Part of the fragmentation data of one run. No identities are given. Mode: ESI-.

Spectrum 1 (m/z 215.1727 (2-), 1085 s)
122.8935:3; 125.8725:100; 126.8803:7
157.8625:26; 159.0423:3; 166.9921:5
170.8711:4; 182.8598:21; 194.9868:7

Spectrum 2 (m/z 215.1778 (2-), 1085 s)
60.9369:2; 122.8930:5; 125.8725:100
126.8803:7; 128.9947:2; 157.8625:27
166.9925:4; 170.8698:5; 182.8598:17
186.8974:3; 194.9878:8

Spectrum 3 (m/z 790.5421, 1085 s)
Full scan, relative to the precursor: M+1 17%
60.9333:89; 60.9366:94; 158.8781:44
255.2334:82; 283.2663:100; 327.2324:62
380.3529:43; 593.1736:57; 690.6453:53
702.1202:74; 779.6642:61

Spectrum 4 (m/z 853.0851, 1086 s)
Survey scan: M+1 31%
60.9370:30; 213.0152:21; 224.9649:12
702.2066:18; 853.0912:100

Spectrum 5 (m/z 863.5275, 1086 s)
89.9746:9; 213.0152:10; 215.7656:100
223.1132:9; 232.1386:8; 274.2912:8
484.3077:9

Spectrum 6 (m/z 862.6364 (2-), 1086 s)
60.9393:100; 91.4467:34; 171.6410:35
213.0145:87; 337.0613:35; 442.9905:37
515.3932:38; 702.0470:69

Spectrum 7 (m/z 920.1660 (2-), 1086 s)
71.9723:44; 84.5761:49; 101.7841:53
108.2854:52; 144.1861:48; 171.8696:53
177.9168:49; 178.1691:51; 191.5821:49
438.8527:60; 439.1883:50; 702.1405:100
727.5058:59

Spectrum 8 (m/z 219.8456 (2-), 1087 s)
129.8665:2; 143.8981:1; 158.8858:1
159.8941:1; 160.8416:3; 184.8756:1
187.8884:1; 201.8347:1; 201.8821:1
202.8866:2; 219.8455:100; 237.8561:1

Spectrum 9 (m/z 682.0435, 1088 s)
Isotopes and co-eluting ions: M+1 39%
60.9345:6; 60.9379:8; 92.9952:7
143.0104:21; 213.0144:37; 229.0101:6
239.0120:8; 301.2548:4; 453.0337:100
650.0607:9; 654.7131:4; 682.0440:46

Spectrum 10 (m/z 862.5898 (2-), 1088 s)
60.7582:28; 78.1302:14; 82.2781:14
87.3530:14; 130.4535:13; 198.2123:17
213.0142:34; 215.9302:100; 215.9565:56
413.8022:15; 444.0984:16; 604.6097:14
865.3715:16

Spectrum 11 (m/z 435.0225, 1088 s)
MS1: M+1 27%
219.0119:2; 307.0002:1; 327.0062:2
347.0125:2; 374.9899:1; 388.9292:1
395.0120:1; 415.0218:2; 435.0233:100

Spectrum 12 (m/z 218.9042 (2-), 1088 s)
61.9872:40; 127.8694:22; 128.8698:30
129.8669:45; 142.8976:28; 143.8980:20
157.8842:30; 158.8922:34; 159.8931:27
160.8421:71; 170.9872:22; 172.8828:29
174.9896:100; 175.0376:30; 178.9928:31
198.9818:42; 199.0000:38; 201.8354:64

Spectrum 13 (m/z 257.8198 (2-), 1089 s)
219.8456:48; 221.8425:100; 257.8205:3

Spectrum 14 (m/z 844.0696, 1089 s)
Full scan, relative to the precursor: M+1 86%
60.9346:81; 60.9379:81; 62.9686:48
291.6911:58; 310.8262:60; 701.6912:100
770.7900:56

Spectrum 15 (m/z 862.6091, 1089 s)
77.0146:11; 213.0152:36; 215.9535:37
215.9796:100

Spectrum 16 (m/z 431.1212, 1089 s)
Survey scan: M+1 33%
73.0685:4; 143.0503:4; 171.0554:5
173.0583:38; 199.0166:4; 199.0373:61
219.0188:14; 224.2276:3; 231.0097:9
231.0752:100; 370.9998:4; 390.9949:7
411.0048:12

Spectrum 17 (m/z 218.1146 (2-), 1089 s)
61.9873:2; 127.8695:100; 128.8779:8
158.8918:3; 159.8595:30; 172.8668:4
174.9902:4; 181.8961:5; 198.9811:2
199.0000:2

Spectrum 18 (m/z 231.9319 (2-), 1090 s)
84.9377:24; 99.9249:96; 100.9326:34
115.9199:61; 116.9277:52; 127.8695:42
129.9356:32; 142.9433:24; 143.9515:46
144.9229:25; 157.9307:11; 159.8597:13
175.9414:100; 181.8977:14; 186.9340:45
187.9416:65; 218.9241:12; 219.0228:13

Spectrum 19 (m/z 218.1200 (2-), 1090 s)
61.9873:3; 127.8695:100; 128.8778:9
158.8921:3; 159.8598:28; 170.9863:3
172.8669:3; 173.9955:2; 174.9893:5
181.8969:5

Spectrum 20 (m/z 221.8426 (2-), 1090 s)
145.8982:1; 160.8857:1; 161.8932:1
162.8386:5; 176.8370:2; 184.8763:1
186.8724:1; 201.8797:1; 202.8868:1
203.8320:2; 203.8756:1; 204.8840:1
221.8425:100

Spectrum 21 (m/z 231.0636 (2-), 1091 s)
99.9250:43; 100.9326:20; 115.9198:24
116.9275:28; 127.8695:25; 129.9356:16
142.9433:14; 143.9513:25; 156.9546:11
159.0422:48; 167.0671:30; 175.9414:49
184.9501:42; 186.9339:26; 187.9414:32
190.9929:12; 211.0006:13; 231.0638:100

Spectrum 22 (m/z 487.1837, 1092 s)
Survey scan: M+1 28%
60.9424:7; 73.0398:65; 84.9145:3
85.0400:6; 163.1882:4; 173.0579:8
259.1070:100; 264.9186:4; 290.9115:3
487.1844:51

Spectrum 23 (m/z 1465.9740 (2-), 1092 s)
156.4594:20; 169.3647:21; 186.1123:19
219.0017:100; 235.4210:21; 255.3700:23
283.3634:23; 443.6114:25; 631.0025:24
716.7339:26

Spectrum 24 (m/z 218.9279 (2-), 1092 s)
60.9381:33; 61.9872:51; 127.8696:30
128.8699:33; 129.8668:73; 142.8974:41
158.8922:43; 159.8931:39; 160.8416:95
174.9897:100; 175.0368:32; 178.9918:35
184.8771:29; 198.9822:59; 198.9999:53
201.8344:68; 201.8791:36; 202.8867:39

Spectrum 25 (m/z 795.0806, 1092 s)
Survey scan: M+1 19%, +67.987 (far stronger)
60.9453:70; 128.0317:26; 196.9613:27
213.0132:42; 261.8578:25; 381.0315:24
710.9509:44; 711.0860:51; 795.0810:100

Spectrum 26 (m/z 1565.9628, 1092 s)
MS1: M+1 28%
157.1597:32; 158.0624:34; 228.8219:29
301.7144:62; 325.7475:32; 507.0506:34
711.1788:100; 846.5562:35; 866.0231:34
910.1107:36; 1417.5582:36

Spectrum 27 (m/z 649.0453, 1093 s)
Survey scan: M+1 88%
60.9394:2; 71.9290:1; 197.1149:1
213.0151:3; 301.7063:2; 347.0118:2
351.4258:1; 367.0219:4; 387.0244:3
435.0231:21; 519.6088:2; 629.0413:5
649.0464:100

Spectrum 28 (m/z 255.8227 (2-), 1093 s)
112.9846:2; 219.8455:100

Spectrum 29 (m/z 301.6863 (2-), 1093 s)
60.5780:18; 79.8718:10; 95.3357:12
112.9847:22; 219.3255:39; 221.8414:53
223.8398:25; 248.8659:28; 262.8824:27
263.8891:100; 264.8793:20; 265.7963:11
265.8869:62; 280.9840:19

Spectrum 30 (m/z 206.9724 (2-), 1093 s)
75.0023:6; 99.9249:2; 118.9922:49
125.8725:26; 126.8728:3; 127.8695:47
157.8626:7; 159.8596:12; 162.8383:20
162.9824:100; 163.8464:22; 164.8952:21
166.9923:3; 174.8605:15; 178.9915:2
186.9989:3; 206.9711:24; 219.3297:3

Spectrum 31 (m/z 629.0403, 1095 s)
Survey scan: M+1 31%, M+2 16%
60.9458:4; 115.9915:1; 130.0923:2
225.7526:1; 246.9925:2; 276.1055:2
292.0282:1; 416.0255:2; 501.0183:2
521.0225:2; 608.0277:2; 609.0296:2
629.0391:100

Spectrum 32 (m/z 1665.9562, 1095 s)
116.8141:32; 130.2096:35; 208.0613:42
219.0936:90; 219.1175:100; 290.9810:38
294.8838:44; 475.0571:45; 575.7056:40
669.1193:43; 823.9367:51; 1006.4455:48
1046.1282:51

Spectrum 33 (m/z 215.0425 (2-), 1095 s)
60.5834:3; 61.9874:3; 78.9180:2
122.8939:4; 125.8725:100; 126.8797:7
128.9951:2; 157.8625:26; 159.0425:4
166.9927:6; 170.8711:5; 182.8594:24
186.8980:4; 194.9876:10; 195.0063:3
219.1099:6

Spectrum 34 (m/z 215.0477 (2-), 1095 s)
61.9874:3; 122.8936:5; 125.8725:100
126.8806:8; 128.9946:2; 153.1279:2
157.8626:30; 159.0420:4; 166.9921:5
170.8709:4; 182.8594:25; 186.8976:4
194.9871:9; 195.0061:3; 219.1023:6

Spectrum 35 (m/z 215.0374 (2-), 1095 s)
60.5827:2; 61.9875:3; 80.9160:3
122.8936:6; 125.8725:100; 126.8806:7
128.9951:3; 153.1281:3; 157.8626:32
159.0420:3; 166.9920:7; 170.8704:6
182.8592:28; 186.8969:5; 194.9886:11
195.0065:3; 219.0796:3; 219.1057:4

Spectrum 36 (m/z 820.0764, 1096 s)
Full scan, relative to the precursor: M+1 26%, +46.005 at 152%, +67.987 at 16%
97.9961:11; 114.9494:11; 219.0950:51
269.2468:12; 820.0787:100

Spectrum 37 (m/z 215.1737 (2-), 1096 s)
61.9875:3; 78.9179:2; 122.8935:3
125.8725:100; 126.8805:7; 157.8625:27
159.0426:2; 166.9925:5; 170.8707:3
182.8591:19; 194.9875:8; 219.0983:4

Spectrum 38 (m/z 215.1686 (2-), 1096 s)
122.8933:5; 125.8725:100; 126.8803:6
157.8626:28; 159.0423:3; 166.9924:4
170.8703:4; 182.8596:16; 186.8973:3
194.9871:7; 219.1097:3

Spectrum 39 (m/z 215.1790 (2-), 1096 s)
122.8931:5; 125.8724:100; 126.8804:9
157.8626:28; 159.0415:2; 166.9927:3
170.8701:3; 182.8597:16; 186.8968:3
194.9872:7; 195.0063:2; 219.0799:3

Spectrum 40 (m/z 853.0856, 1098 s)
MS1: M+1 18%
60.9347:14; 67.9928:6; 81.0270:6
178.0702:6; 213.0129:11; 332.8763:6
701.8748:10; 853.0890:100

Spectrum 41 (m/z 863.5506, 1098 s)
213.0144:27; 215.7517:100; 215.7781:79
269.9119:17; 557.1360:17

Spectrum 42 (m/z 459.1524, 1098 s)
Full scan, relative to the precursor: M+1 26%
60.9373:4; 245.0911:100; 301.7051:6
334.2938:2; 459.1520:27

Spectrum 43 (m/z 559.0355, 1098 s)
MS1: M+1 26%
77.0552:2; 215.2332:21; 215.2578:2
392.4396:2; 401.7870:2; 539.0132:2
559.0356:100

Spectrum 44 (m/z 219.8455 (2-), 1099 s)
60.9375:1; 129.8665:2; 143.8980:1
158.8857:1; 159.8937:1; 160.8417:3
161.8569:1; 184.8761:1; 187.8886:1
201.8345:2; 201.8829:1; 202.8875:2
219.8456:100

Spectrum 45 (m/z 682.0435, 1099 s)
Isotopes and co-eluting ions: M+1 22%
60.9335:6; 60.9370:9; 92.9947:5
143.0106:24; 144.9552:4; 213.0140:42
229.0091:5; 239.0097:5; 453.0340:100
650.0523:7; 682.0447:54

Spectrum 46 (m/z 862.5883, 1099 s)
75.0569:10; 84.8932:11; 213.0151:25
215.9403:100; 811.1652:10

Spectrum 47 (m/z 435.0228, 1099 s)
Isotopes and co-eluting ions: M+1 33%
110.9259:1; 152.9950:1; 219.0021:3
327.0057:2; 347.0121:2; 367.0167:1
374.9960:1; 395.0076:1; 415.0154:2
435.0232:100

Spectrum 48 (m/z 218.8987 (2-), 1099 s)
61.9873:58; 127.8694:20; 128.8700:36
129.8663:47; 132.9899:23; 142.8977:30
143.8983:24; 158.8936:52; 159.8926:23
160.8413:55; 170.9873:35; 172.8833:39
174.9895:100; 175.0370:32; 178.9926:37
198.9815:50; 198.9996:44; 201.8349:62

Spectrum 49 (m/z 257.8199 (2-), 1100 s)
219.8454:51; 221.8425:100; 257.8192:2

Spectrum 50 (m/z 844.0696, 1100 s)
60.9333:46; 60.9371:100; 64.0511:45
702.3819:56; 702.5111:67; 724.2064:45
778.6710:46

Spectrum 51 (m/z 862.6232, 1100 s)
164.0912:11; 213.0148:33; 215.9618:100
226.0033:12

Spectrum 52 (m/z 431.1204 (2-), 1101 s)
60.6025:3; 60.9371:5; 60.9400:4
104.9223:3; 125.0964:5; 143.0497:5
171.0554:6; 173.0581:37; 177.2940:4
187.0975:3; 199.0374:69; 216.3395:4
231.0110:8; 231.0751:100; 370.9943:4
390.9981:5; 411.0038:14; 431.1158:18

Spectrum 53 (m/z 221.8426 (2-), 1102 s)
145.8985:1; 160.8858:1; 161.8939:1
162.8385:3; 176.8367:2; 184.8763:1
186.8732:1; 201.8791:1; 202.8871:1
203.8315:2; 204.8843:1; 218.6741:1
221.8426:100

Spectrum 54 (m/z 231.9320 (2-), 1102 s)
84.9378:26; 85.9457:11; 99.9249:82
100.9327:38; 115.9198:63; 116.9277:48
127.8693:56; 129.9359:31; 142.9435:34
143.9514:43; 144.9232:23; 147.9462:13
159.8601:18; 175.9414:100; 181.8974:22
186.9343:46; 187.9417:60; 204.8842:13

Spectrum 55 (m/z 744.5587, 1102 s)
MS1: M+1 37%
127.1607:7; 129.8273:7; 255.2346:47
281.2496:100

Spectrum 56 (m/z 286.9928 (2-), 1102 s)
59.0240:3; 60.9362:4; 60.9398:4
63.5959:2; 73.0396:2; 90.0049:2
169.1522:2; 174.9985:2; 203.8652:2
216.9899:3; 226.9923:4; 236.9953:6
238.9936:3; 245.0907:2; 246.9985:6
266.9827:16; 277.4068:3; 286.9925:100

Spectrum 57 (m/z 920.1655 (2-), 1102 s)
82.9003:32; 133.2235:34; 216.9567:32
301.6572:100; 384.8788:38; 416.6958:39
470.0381:36; 479.4115:40; 679.1748:36
702.7194:50; 920.1528:42

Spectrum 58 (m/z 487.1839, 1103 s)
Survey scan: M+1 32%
73.0397:71; 85.0396:11; 90.8773:4
173.0571:10; 219.0030:20; 259.1068:100
288.2610:4; 356.9939:5; 385.8325:5
487.1841:73

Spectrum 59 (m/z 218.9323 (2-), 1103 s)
61.9873:72; 127.8697:20; 128.8695:23
129.8666:53; 158.8929:54; 159.8933:33
160.8419:56; 170.9870:31; 172.8833:43
174.9898:100; 175.0368:27; 178.9926:28
184.8768:31; 198.9815:42; 198.9996:39
201.8349:86; 201.8795:25; 202.8869:41

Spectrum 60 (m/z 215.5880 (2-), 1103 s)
61.9872:3; 122.8937:3; 125.8725:100
126.8803:8; 157.8626:29; 166.9923:3
170.8707:4; 182.8609:5; 194.9873:3
219.0911:3

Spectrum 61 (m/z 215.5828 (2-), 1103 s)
61.9873:3; 122.8934:2; 125.8724:100
126.8801:7; 157.8626:26; 170.8705:4
182.8594:6; 194.9873:4; 219.0779:2

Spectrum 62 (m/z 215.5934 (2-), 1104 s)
61.9872:2; 122.8935:2; 125.8725:100
126.8804:8; 157.8625:27; 170.8709:3
182.8600:3; 194.9877:3; 219.0760:3

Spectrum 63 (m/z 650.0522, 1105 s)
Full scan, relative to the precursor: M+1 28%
176.9261:3; 213.0147:19; 218.1391:7
218.1649:13; 307.9348:3; 348.0184:4
367.0203:5; 435.0235:12; 436.0267:9
650.0507:100

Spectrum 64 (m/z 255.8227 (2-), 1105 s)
219.8454:100

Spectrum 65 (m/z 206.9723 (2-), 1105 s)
75.0021:6; 99.9249:2; 118.9922:49
125.8724:20; 126.8728:3; 127.8696:42
157.8628:5; 159.8596:9; 162.8385:15
162.9824:100; 163.8464:17; 164.8949:12
166.9929:3; 174.8606:12; 206.9716:28

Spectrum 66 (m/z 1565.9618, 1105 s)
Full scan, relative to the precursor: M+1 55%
148.6264:34; 178.6526:31; 181.6368:28
187.5912:29; 224.6018:30; 301.7137:69
470.5599:32; 710.7051:100; 1348.9442:40

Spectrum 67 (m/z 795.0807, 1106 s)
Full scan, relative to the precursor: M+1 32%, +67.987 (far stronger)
108.8818:24; 213.0150:44; 219.1123:95
528.3159:22; 588.5764:24; 621.1182:27
795.0756:100

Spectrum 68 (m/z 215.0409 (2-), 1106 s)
61.9874:3; 78.9179:2; 122.8936:5
125.8725:100; 126.8805:6; 153.1277:3
157.8626:26; 159.0423:3; 166.9924:4
170.8705:4; 182.8594:20; 186.8965:2
194.9877:7; 219.0992:4

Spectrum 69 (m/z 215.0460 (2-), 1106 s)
60.5837:2; 61.9874:3; 78.9178:2
122.8936:6; 125.8725:100; 126.8803:9
157.8627:27; 159.0419:3; 166.9918:7
170.8703:3; 182.8596:21; 186.8972:3
194.9879:9; 195.0058:3; 197.1192:3
219.1018:6

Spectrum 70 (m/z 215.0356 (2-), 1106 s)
60.5828:2; 61.9874:3; 122.8936:6
125.8725:100; 126.8806:9; 157.8624:28
159.0419:3; 166.9925:4; 170.8712:5
182.8601:20; 186.8987:3; 194.9874:9
195.0056:2; 197.1185:2; 219.1027:3

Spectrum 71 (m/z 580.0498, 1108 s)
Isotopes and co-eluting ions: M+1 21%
60.9371:1; 60.9401:1; 367.0360:6
471.0275:1; 491.0444:1; 540.0335:1
559.0355:1; 560.0433:2; 580.0503:100

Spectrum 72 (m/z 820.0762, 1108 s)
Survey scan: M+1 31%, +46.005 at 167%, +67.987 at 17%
108.0638:15; 219.0997:63; 306.0257:14
820.0809:100

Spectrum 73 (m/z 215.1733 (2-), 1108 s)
122.8932:4; 125.8725:100; 126.8803:8
157.8625:29; 159.0420:2; 166.9923:3
170.8708:3; 182.8600:13; 194.9872:5
219.1040:4

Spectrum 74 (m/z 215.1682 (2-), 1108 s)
61.9873:3; 122.8935:4; 125.8725:100
126.8803:7; 157.8626:26; 166.9923:3
170.8707:3; 182.8598:14; 186.8977:3
194.9877:5; 195.0078:3; 219.0885:4

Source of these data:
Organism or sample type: Danio rerio
Acquired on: Thermo Q Exactive HF-X Orbitrap
Preparation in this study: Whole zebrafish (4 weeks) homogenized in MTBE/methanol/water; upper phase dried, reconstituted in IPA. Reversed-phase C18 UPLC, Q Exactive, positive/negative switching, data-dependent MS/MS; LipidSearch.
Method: reversed phase C18, positive/negative switching, lipidomics
Material: muscle
Time: 4 weeks
Genotype: tango2 mutant
Sample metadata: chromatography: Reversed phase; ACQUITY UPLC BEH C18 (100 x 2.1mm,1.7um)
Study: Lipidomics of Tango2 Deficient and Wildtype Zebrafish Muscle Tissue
